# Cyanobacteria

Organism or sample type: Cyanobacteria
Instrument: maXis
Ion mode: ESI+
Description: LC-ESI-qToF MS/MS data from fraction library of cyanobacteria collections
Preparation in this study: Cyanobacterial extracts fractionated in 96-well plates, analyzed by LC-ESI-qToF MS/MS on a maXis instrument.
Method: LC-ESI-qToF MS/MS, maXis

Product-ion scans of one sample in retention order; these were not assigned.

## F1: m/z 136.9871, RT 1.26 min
above 70% of base peak: m/z 107.000; 116.007
30-70%: m/z 97.996
below 10%: m/z 120.001; 134.922; 107.995; 117.022; 99.993; 109.018; 116.934; 125.009; 117.986; 114.985; 127.013

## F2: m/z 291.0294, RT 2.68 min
above 70% of base peak: m/z 289.211; 289.138; 273.218; 289.165; 228.067; 205.060; 273.924
30-70%: m/z 289.080; 234.924; 179.153; 208.056; 131.071; 146.038; 211.094

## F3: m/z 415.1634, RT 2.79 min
above 70% of base peak: m/z 219.100
10-30%: m/z 237.110; 220.104
below 10%: m/z 239.129; 282.099; 317.115; 369.049; 125.111; 291.996; 162.982; 195.932; 255.026; 413.209; 138.904

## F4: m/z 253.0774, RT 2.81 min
above 70% of base peak: m/z 113.062
10-30%: m/z 121.065; 193.083; 234.941; 178.126; 199.062; 206.051; 178.041; 160.030; 190.089; 172.032; 212.092; 210.085; 159.121

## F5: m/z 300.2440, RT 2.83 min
above 70% of base peak: m/z 220.103
30-70%: m/z 219.101
10-30%: m/z 221.117; 208.076; 170.012; 91.058; 270.107; 175.144; 269.149; 222.005; 269.113; 172.126; 263.058; 169.074

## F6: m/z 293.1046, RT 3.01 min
above 70% of base peak: m/z 223.118; 291.121; 291.157
30-70%: m/z 191.147; 77.027; 118.062; 214.102; 223.152; 230.022; 186.060; 135.111; 174.008; 253.137; 146.961

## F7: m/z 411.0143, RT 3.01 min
above 70% of base peak: m/z 375.086; 330.182; 339.104
30-70%: m/z 376.079; 164.085; 340.109; 131.070; 332.117; 296.243; 298.168; 340.204; 292.143; 335.073; 338.186

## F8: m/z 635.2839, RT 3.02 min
above 70% of base peak: m/z 329.174
10-30%: m/z 330.175; 331.182
below 10%: m/z 474.229; 301.083; 496.957; 253.779; 294.157; 333.054; 518.045; 298.983; 336.127; 447.192; 239.128

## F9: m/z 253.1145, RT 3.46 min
above 70% of base peak: m/z 251.123; 205.098; 234.936; 183.080; 147.120; 219.114; 124.991
30-70%: m/z 171.035; 207.085; 229.083; 159.120; 204.140; 211.061; 196.074

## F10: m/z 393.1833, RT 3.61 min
above 70% of base peak: m/z 149.021; 391.206; 192.120; 135.083; 375.213
30-70%: m/z 234.119; 196.155; 347.179; 391.141; 147.082; 207.102; 391.244; 140.095; 185.957

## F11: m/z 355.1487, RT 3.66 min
above 70% of base peak: m/z 289.180
30-70%: m/z 353.229; 337.237
10-30%: m/z 313.163; 317.217; 307.192; 295.174; 291.200; 201.146; 144.093; 155.009; 240.105; 213.165; 253.909

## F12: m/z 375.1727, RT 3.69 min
above 70% of base peak: m/z 373.199
30-70%: m/z 291.198
10-30%: m/z 255.096; 248.947; 166.981; 135.120; 133.107; 143.085; 298.312; 315.937; 332.168; 345.907; 304.912; 317.208

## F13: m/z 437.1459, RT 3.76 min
above 70% of base peak: m/z 435.282; 363.212; 357.206; 173.098
30-70%: m/z 272.155; 352.394; 352.128; 357.893; 353.123; 423.242; 435.236; 172.086; 183.066; 241.112

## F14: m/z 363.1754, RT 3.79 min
above 70% of base peak: m/z 345.203
10-30%: m/z 346.206; 361.198; 281.143; 347.214; 305.135; 361.232; 336.206
below 10%: m/z 261.121; 308.131; 125.064; 226.947; 203.061; 169.117

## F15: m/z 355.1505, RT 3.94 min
above 70% of base peak: m/z 353.262
30-70%: m/z 289.180
10-30%: m/z 335.222; 267.159; 293.211; 288.927; 240.891; 337.172; 123.115; 323.303; 137.100; 336.914; 290.993; 181.122

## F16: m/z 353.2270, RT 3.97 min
above 70% of base peak: m/z 351.211; 178.083
30-70%: m/z 277.153; 273.044; 131.090; 277.189; 103.075; 291.189; 307.187; 267.151; 191.111; 207.090; 234.067; 274.048

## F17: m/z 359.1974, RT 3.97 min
above 70% of base peak: m/z 279.100
30-70%: m/z 315.339; 290.895; 279.866; 303.231; 188.036; 189.132; 350.188; 290.121; 317.169; 259.073; 297.181; 236.084; 295.154

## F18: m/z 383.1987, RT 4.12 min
above 70% of base peak: m/z 281.138
10-30%: m/z 156.043; 366.224; 282.140; 162.103; 381.190; 380.258; 269.131; 297.179; 348.872
below 10%: m/z 111.045; 268.141; 307.262; 163.111

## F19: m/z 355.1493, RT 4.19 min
above 70% of base peak: m/z 279.101
30-70%: m/z 352.255; 288.950; 279.192
10-30%: m/z 135.085; 301.138; 175.140; 278.144; 310.130; 240.920; 121.061; 191.155; 95.085; 123.084

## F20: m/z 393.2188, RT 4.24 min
above 70% of base peak: m/z 369.228; 391.247
30-70%: m/z 247.094; 331.197; 320.364; 197.126; 329.170; 390.259; 257.030; 317.193; 342.366; 180.110; 209.116; 356.076

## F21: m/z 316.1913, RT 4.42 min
above 70% of base peak: m/z 314.183
30-70%: m/z 243.208; 205.066; 211.116; 275.997; 263.129; 273.039; 314.066; 295.035; 142.827; 257.149; 258.999; 299.197; 309.664

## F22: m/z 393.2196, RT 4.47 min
above 70% of base peak: m/z 391.310
30-70%: m/z 315.200; 391.247; 347.684; 344.868; 280.843; 282.152; 353.137; 313.183; 173.098; 336.926; 307.143; 337.203; 391.156

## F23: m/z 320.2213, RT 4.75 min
above 70% of base peak: m/z 318.213
30-70%: m/z 240.991; 221.155; 317.216; 273.183; 203.073; 275.152; 308.163; 265.190; 307.063
10-30%: m/z 212.930; 271.164; 277.213; 299.196

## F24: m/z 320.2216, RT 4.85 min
above 70% of base peak: m/z 318.240
10-30%: m/z 277.217; 278.131; 239.919; 273.197; 107.086; 199.110; 105.074; 161.153; 240.987; 285.112; 141.823; 166.051; 304.262

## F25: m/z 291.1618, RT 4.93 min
above 70% of base peak: m/z 289.168
30-70%: m/z 273.222; 272.911; 289.146; 197.023; 210.925; 220.938; 106.951; 179.966; 145.063; 232.025; 260.922; 273.184; 151.113

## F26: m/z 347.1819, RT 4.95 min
above 70% of base peak: m/z 345.246
30-70%: m/z 345.204; 200.209; 272.884; 320.902; 285.055; 269.180; 298.006; 330.258; 277.103; 231.949; 301.207; 336.875; 119.000

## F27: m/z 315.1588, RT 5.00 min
above 70% of base peak: m/z 313.180
30-70%: m/z 313.235; 214.192
10-30%: m/z 277.126; 244.956; 295.195; 218.129; 218.099; 296.925; 290.064; 183.174; 212.790; 280.133; 312.905

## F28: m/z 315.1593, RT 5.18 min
above 70% of base peak: m/z 313.238

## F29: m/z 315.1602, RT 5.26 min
above 70% of base peak: m/z 313.235
10-30%: m/z 159.120; 280.233
below 10%: m/z 173.135; 216.149; 252.022; 296.225; 149.128; 183.030; 258.932; 262.177; 297.244; 313.164; 309.839

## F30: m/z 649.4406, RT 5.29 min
above 70% of base peak: m/z 336.253
10-30%: m/z 337.256; 318.241
below 10%: m/z 194.113; 338.257; 164.107; 165.114; 206.119; 334.240; 166.120; 150.090; 220.132; 221.139; 59.050
